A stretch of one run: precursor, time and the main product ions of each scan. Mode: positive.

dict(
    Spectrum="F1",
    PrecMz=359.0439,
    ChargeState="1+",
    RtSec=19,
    peakList={359.0432: 999, 269.0481: 479, 199.9904: 154, 287.0586: 147, 204.0241: 127, 301.0379: 119, 255.0325: 76, 257.0480: 66, 62.9824: 65, 132.0031: 65, 315.0535: 43, 138.0524: 39, 134.0188: 37, 146.0186: 34}
)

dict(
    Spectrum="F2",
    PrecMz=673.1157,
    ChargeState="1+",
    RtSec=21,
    peakList={337.0618: 999, 315.0798: 634, 381.0255: 382, 204.0242: 101, 199.9906: 81, 247.0664: 44, 279.0570: 43, 673.1086: 41, 203.0766: 41, 132.0034: 35, 217.0555: 30, 138.0527: 27, 359.0440: 27, 182.0422: 23}
)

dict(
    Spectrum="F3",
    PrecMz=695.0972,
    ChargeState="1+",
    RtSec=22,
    peakList={359.0435: 999, 337.0619: 708, 315.0810: 391, 269.0480: 296, 403.0055: 261, 204.0246: 241, 695.0960: 139, 287.0594: 92, 138.0523: 78, 293.0727: 77, 314.3387: 76, 185.8041: 64, 167.8377: 60, 73.0617: 54}
)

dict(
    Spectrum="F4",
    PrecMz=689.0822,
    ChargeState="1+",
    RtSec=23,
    peakList={315.0797: 999, 353.0350: 290, 396.9954: 138, 125.1353: 36, 279.0173: 35}
)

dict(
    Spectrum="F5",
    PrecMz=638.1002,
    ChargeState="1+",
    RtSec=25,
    peakList={160.0603: 999, 293.0978: 683, 132.0656: 440, 346.0203: 28, 118.9155: 26, 607.8271: 23, 146.9214: 22, 86.0605: 20}
)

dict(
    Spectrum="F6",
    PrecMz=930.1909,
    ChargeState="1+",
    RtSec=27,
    peakList={293.0976: 999, 160.0604: 751, 132.0656: 173, 247.0912: 22, 634.1847: 22, 288.0135: 20}
)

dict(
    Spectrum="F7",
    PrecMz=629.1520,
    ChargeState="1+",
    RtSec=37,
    peakList={337.0615: 999, 315.0793: 140, 308.1591: 106, 308.1923: 73, 119.1275: 67, 329.1888: 67, 214.8056: 66, 200.1713: 65, 202.9970: 65, 85.8947: 61, 71.9608: 56}
)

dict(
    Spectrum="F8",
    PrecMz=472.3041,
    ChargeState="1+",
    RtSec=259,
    peakList={472.3022: 999, 307.9096: 142, 76.9745: 120, 288.8716: 95, 112.9973: 75, 307.8791: 75, 184.8630: 72}
)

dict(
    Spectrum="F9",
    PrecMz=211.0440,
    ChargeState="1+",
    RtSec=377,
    peakList={119.9572: 999, 152.0066: 525, 137.9676: 309, 187.9944: 150, 168.0771: 120, 151.0108: 107, 169.9846: 92, 160.9836: 60, 169.0797: 47, 158.8884: 34, 86.0254: 34, 59.0213: 27, 67.9604: 27}
)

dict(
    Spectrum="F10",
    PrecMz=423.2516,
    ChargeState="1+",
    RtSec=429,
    peakList={359.2081: 999, 189.0055: 802, 174.9900: 716, 177.0055: 512, 173.0107: 498, 377.2193: 445, 341.1983: 380, 158.9947: 327, 116.9722: 262, 181.0521: 257, 187.0264: 250, 203.0217: 227, 145.0154: 223, 116.9847: 201}
)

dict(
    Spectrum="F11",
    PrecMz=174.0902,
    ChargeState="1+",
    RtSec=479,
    peakList={174.0900: 999, 133.0635: 369, 92.0373: 170, 111.0561: 49, 65.0267: 46}
)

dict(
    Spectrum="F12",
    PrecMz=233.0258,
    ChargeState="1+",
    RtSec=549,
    peakList={104.0086: 999, 87.9776: 555, 147.0138: 329, 150.0654: 105, 105.0040: 92, 83.0611: 72, 79.9887: 46}
)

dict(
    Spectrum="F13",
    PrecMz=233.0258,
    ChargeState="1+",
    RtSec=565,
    peakList={104.0086: 999, 87.9774: 683, 147.0136: 231, 105.0038: 201, 150.0658: 131, 83.0610: 73, 76.9557: 63}
)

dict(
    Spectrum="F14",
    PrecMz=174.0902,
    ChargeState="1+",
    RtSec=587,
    peakList={174.0900: 999, 133.0636: 310, 92.0372: 273, 106.0531: 52, 147.0787: 52, 76.9456: 47}
)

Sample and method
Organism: Homo sapiens
Instrument: Q Exactive
Extract: methanol-water (1:1)
Time: visit T3
Clinical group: rheumatoid arthritis
Method: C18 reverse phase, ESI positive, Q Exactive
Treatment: anti-inflammatory diet
Material: blood plasma
Title: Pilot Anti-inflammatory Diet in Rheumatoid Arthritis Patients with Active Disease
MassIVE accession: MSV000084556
